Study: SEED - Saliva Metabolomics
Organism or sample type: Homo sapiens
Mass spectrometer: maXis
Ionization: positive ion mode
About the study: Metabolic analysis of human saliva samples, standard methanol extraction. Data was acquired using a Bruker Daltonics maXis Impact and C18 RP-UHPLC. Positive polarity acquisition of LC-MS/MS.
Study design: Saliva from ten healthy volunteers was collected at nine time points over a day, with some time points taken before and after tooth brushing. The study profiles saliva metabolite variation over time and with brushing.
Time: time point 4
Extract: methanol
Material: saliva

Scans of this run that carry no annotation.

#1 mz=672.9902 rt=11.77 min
**intense, 20-100%** 672.9904
**moderate, 5-20%** 309.2810, 311.2614, 637.4702
**faint, 0-5%** 237.1203, 405.2319, 549.4976, 637.9796, 670.5807, 671.3390

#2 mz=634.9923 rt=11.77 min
**intense, 20-100%** 283.2692, 284.2717, 311.2997, 633.1570, 633.4647
**moderate, 5-20%** 211.0948, 585.5493, 631.5427

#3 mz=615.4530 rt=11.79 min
**intense, 20-100%** 615.4524
**moderate, 5-20%** 283.2690
**faint, 0-5%** 193.0840, 594.5849, 612.5562, 612.5909, 613.3214, 613.4964, 613.5687

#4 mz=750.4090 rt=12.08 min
**intense, 20-100%** 709.3833, 710.3862, 711.3829, 712.3864

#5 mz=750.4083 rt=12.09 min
**intense, 20-100%** 709.3818, 710.3849, 711.3808
**moderate, 5-20%** 712.3841

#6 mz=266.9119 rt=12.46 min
**intense, 20-100%** 131.0025, 149.0123, 177.0084
**moderate, 5-20%** 84.9607, 98.9776, 110.0730, 112.9919, 136.0748, 136.9334, 154.9404, 156.8915, 164.9823, 167.0226, 195.0179
**faint, 0-5%** 100.9918, 172.8632, 190.9167, 215.9028
